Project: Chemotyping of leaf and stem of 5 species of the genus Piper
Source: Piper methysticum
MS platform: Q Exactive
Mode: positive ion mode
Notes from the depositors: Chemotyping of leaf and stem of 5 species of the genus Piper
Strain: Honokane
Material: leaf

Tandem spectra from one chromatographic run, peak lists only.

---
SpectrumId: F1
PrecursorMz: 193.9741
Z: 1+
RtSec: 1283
masses: [58.066, 59.050, 60.053, 82.934, 101.060, 107.960, 108.961, 111.969, 129.979, 130.017, 135.044, 135.116, 141.971, 142.978, 148.028, 152.948, 155.976, 170.958, 170.973]
heights: [239, 442, 103, 83, 262, 86, 456, 77, 65, 521, 891, 76, 424, 354, 120, 468, 56, 726, 999]

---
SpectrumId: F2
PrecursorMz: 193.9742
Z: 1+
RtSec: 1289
masses: [58.066, 59.050, 60.053, 73.029, 87.044, 101.060, 107.960, 108.962, 111.969, 130.017, 135.045, 141.971, 142.978, 152.948, 156.957, 170.959, 170.973, 180.058]
heights: [178, 511, 199, 42, 42, 194, 59, 324, 65, 522, 560, 214, 229, 356, 46, 464, 999, 42]

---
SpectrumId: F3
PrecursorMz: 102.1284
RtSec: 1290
masses: [56.966, 61.040, 70.013, 74.097, 79.019, 88.024, 102.128]
heights: [999, 111, 198, 107, 813, 339, 810]

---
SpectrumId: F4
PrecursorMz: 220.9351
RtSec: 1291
masses: [59.050, 87.045, 90.977, 101.060]
heights: [135, 164, 999, 81]

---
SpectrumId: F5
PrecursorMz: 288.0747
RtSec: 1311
masses: [96.045, 105.070, 156.066]
heights: [999, 106, 623]

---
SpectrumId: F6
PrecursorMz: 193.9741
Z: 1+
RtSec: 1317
masses: [57.034, 58.066, 59.050, 60.053, 64.017, 101.060, 108.961, 111.969, 130.017, 135.044, 141.970, 142.979, 148.027, 152.947, 153.032, 158.838, 165.176, 170.958, 170.973]
heights: [46, 229, 691, 234, 82, 315, 335, 107, 595, 749, 279, 122, 81, 372, 55, 46, 46, 547, 999]

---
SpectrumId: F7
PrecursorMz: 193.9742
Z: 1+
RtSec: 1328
masses: [58.066, 59.050, 60.053, 64.017, 101.060, 107.960, 108.961, 111.969, 115.076, 130.017, 135.044, 141.971, 142.978, 147.967, 148.028, 152.947, 155.975, 170.959, 170.973]
heights: [187, 509, 198, 59, 184, 81, 285, 71, 55, 486, 694, 248, 277, 51, 55, 383, 57, 629, 999]

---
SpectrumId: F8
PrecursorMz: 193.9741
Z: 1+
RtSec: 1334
masses: [58.066, 59.050, 60.053, 82.934, 101.060, 107.960, 108.962, 111.968, 118.095, 129.980, 130.017, 135.044, 141.970, 142.978, 146.158, 148.028, 152.948, 156.958, 158.997, 170.958, 170.973, 171.918]
heights: [223, 602, 113, 55, 284, 82, 297, 94, 54, 58, 499, 755, 262, 314, 47, 212, 592, 48, 49, 511, 999, 44]

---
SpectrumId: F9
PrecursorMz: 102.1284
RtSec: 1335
masses: [56.966, 61.040, 70.013, 74.097, 79.019, 88.024, 102.128]
heights: [999, 112, 188, 109, 766, 353, 870]

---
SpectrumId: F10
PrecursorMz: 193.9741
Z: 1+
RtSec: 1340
masses: [58.066, 59.050, 60.053, 64.017, 96.935, 101.060, 105.033, 107.960, 108.962, 130.017, 135.044, 141.971, 142.978, 147.967, 148.027, 152.947, 170.958, 170.973]
heights: [195, 437, 175, 62, 42, 195, 47, 55, 244, 407, 617, 294, 280, 49, 70, 433, 573, 999]

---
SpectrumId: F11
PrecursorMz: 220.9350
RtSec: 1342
masses: [59.050, 87.045, 90.977, 101.060]
heights: [140, 207, 999, 58]

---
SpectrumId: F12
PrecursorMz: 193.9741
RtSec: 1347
masses: [58.066, 59.050, 60.053, 64.016, 101.060, 107.960, 108.962, 111.969, 112.006, 115.076, 130.017, 135.044, 141.971, 142.978, 148.027, 152.948, 156.959, 170.958, 170.973, 177.111, 184.047]
heights: [238, 443, 199, 89, 232, 95, 407, 91, 52, 47, 570, 666, 282, 286, 61, 271, 63, 480, 999, 61, 48]

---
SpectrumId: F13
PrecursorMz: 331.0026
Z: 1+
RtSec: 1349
masses: [98.985, 174.992, 176.989, 252.997, 254.994]
heights: [999, 125, 242, 99, 46]

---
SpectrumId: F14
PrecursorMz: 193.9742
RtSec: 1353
masses: [58.066, 59.050, 60.053, 101.060, 107.960, 108.961, 111.969, 115.076, 130.017, 135.044, 141.971, 142.978, 148.027, 152.947, 153.033, 170.958, 170.973, 183.941, 190.212]
heights: [216, 392, 75, 193, 55, 303, 70, 45, 509, 715, 222, 250, 69, 498, 57, 491, 999, 43, 46]

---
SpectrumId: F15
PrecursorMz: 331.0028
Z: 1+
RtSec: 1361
masses: [98.985, 174.993, 176.989, 252.998, 254.994]
heights: [999, 117, 223, 87, 46]

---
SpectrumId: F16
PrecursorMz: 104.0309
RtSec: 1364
masses: [58.066, 60.082, 60.958, 69.034, 81.015, 86.061, 87.045, 90.020]
heights: [544, 57, 125, 191, 99, 320, 999, 45]

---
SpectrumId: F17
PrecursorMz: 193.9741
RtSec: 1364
masses: [58.066, 59.050, 60.053, 64.017, 98.983, 101.060, 107.961, 108.961, 111.969, 129.979, 130.017, 135.044, 135.135, 141.970, 142.978, 148.028, 152.948, 153.032, 153.146, 170.958, 170.974]
heights: [275, 587, 371, 130, 64, 343, 94, 435, 138, 71, 646, 930, 66, 276, 299, 135, 434, 61, 62, 797, 999]

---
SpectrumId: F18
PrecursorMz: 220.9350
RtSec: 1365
masses: [59.050, 87.045, 90.977, 101.060]
heights: [123, 180, 999, 41]

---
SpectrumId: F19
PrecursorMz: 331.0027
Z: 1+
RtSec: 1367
masses: [98.985, 174.992, 176.989, 252.997, 254.995]
heights: [999, 123, 210, 93, 42]

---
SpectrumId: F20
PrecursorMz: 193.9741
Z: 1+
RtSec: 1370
masses: [58.066, 59.050, 60.053, 82.934, 101.060, 107.960, 108.961, 111.970, 112.007, 130.017, 135.045, 141.971, 142.979, 148.028, 152.948, 155.974, 170.958, 170.974]
heights: [211, 576, 235, 60, 206, 78, 357, 60, 59, 465, 628, 299, 335, 75, 427, 55, 624, 999]

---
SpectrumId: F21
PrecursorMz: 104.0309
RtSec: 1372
masses: [58.066, 60.082, 60.958, 69.034, 81.015, 86.061, 87.045, 90.020]
heights: [562, 46, 139, 203, 117, 300, 999, 50]

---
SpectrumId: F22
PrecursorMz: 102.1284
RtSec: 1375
masses: [56.966, 61.040, 70.013, 74.097, 79.019, 85.029, 88.024, 102.128]
heights: [999, 110, 152, 96, 791, 41, 410, 974]

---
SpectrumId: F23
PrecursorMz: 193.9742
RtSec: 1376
masses: [55.971, 58.066, 59.050, 60.053, 64.017, 82.934, 101.060, 103.076, 107.960, 108.962, 111.969, 117.072, 130.017, 135.044, 141.970, 142.979, 148.028, 152.947, 170.959, 170.973]
heights: [47, 266, 533, 294, 59, 54, 206, 50, 58, 344, 91, 51, 423, 637, 255, 283, 99, 481, 498, 999]

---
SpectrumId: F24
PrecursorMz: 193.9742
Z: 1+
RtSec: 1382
masses: [58.066, 59.050, 60.053, 101.060, 107.960, 108.962, 111.969, 124.977, 125.964, 130.017, 135.044, 141.971, 142.978, 152.947, 153.034, 170.958, 170.973, 177.113, 193.975]
heights: [242, 462, 175, 182, 66, 291, 60, 50, 43, 432, 679, 279, 296, 405, 52, 584, 999, 47, 77]

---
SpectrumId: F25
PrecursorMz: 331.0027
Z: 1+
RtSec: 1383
masses: [98.985, 116.053, 174.992, 176.989, 252.997, 254.994]
heights: [999, 60, 108, 235, 83, 46]

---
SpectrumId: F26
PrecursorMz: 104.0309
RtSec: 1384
masses: [58.066, 60.082, 60.959, 69.034, 72.010, 81.015, 86.061, 87.045, 90.020]
heights: [550, 47, 170, 176, 46, 139, 328, 999, 56]

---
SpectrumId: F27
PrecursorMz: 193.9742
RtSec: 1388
masses: [58.066, 59.050, 60.053, 60.977, 64.016, 70.877, 101.061, 107.960, 108.961, 111.969, 112.006, 124.126, 129.979, 130.017, 135.044, 141.971, 142.979, 148.027, 152.935, 152.948, 155.976, 156.019, 170.958, 170.973, 193.975]
heights: [87, 601, 222, 45, 71, 52, 117, 94, 490, 62, 49, 59, 80, 528, 604, 231, 308, 220, 79, 384, 63, 49, 566, 999, 54]

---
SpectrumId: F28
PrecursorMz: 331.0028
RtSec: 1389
masses: [98.985, 116.053, 174.992, 176.989, 252.997, 254.994]
heights: [999, 42, 129, 232, 88, 47]

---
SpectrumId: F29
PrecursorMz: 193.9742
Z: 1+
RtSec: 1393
masses: [54.957, 58.066, 59.050, 60.053, 101.060, 107.960, 108.961, 111.968, 129.979, 130.017, 135.044, 136.868, 141.971, 142.978, 152.948, 152.962, 155.975, 170.958, 170.973]
heights: [42, 201, 480, 103, 251, 79, 398, 192, 63, 490, 736, 48, 237, 358, 538, 76, 49, 483, 999]

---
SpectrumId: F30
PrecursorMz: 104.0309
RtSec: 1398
masses: [58.066, 60.082, 60.958, 69.034, 81.015, 86.061, 87.045, 90.020]
heights: [561, 56, 199, 188, 114, 325, 999, 61]

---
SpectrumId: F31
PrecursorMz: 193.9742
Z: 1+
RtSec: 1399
masses: [58.066, 59.050, 60.053, 77.027, 81.896, 101.060, 108.962, 111.985, 129.980, 130.017, 135.044, 141.971, 142.979, 152.947, 156.958, 170.958, 170.973]
heights: [249, 644, 253, 64, 56, 339, 334, 57, 72, 557, 692, 320, 271, 469, 57, 680, 999]

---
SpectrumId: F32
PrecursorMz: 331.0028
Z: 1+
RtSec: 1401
masses: [98.985, 174.992, 176.989, 252.998, 254.994]
heights: [999, 122, 219, 82, 40]

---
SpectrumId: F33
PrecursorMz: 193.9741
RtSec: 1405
masses: [58.066, 59.050, 60.053, 63.037, 64.016, 74.881, 83.018, 101.060, 107.960, 108.962, 111.969, 112.007, 129.979, 130.017, 135.044, 141.971, 142.979, 148.027, 148.074, 152.948, 170.959, 170.974, 176.108, 193.974]
heights: [293, 525, 241, 45, 57, 52, 48, 230, 77, 374, 86, 54, 62, 587, 785, 263, 301, 101, 55, 494, 644, 999, 68, 67]

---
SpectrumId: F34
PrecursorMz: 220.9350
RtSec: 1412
masses: [59.050, 87.045, 90.977, 101.060]
heights: [115, 155, 999, 65]

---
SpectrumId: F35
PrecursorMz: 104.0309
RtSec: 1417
masses: [58.066, 60.082, 60.958, 69.034, 81.015, 86.061, 87.045]
heights: [505, 60, 91, 207, 83, 301, 999]

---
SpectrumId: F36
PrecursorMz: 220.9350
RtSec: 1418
masses: [59.050, 87.045, 90.977, 101.060]
heights: [120, 179, 999, 67]

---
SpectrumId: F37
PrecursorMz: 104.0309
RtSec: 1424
masses: [58.066, 60.082, 60.959, 69.034, 81.015, 86.061, 87.045, 90.020]
heights: [544, 53, 133, 188, 97, 284, 999, 45]

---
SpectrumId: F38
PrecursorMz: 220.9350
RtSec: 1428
masses: [59.050, 87.045, 90.977, 101.060, 105.034]
heights: [137, 192, 999, 65, 41]

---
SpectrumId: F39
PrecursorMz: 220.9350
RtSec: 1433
masses: [59.050, 87.045, 90.977, 101.060]
heights: [136, 167, 999, 67]

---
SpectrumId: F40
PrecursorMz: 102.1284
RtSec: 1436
masses: [56.966, 61.040, 70.013, 74.097, 79.019, 88.024, 102.128]
heights: [999, 83, 211, 77, 729, 345, 713]
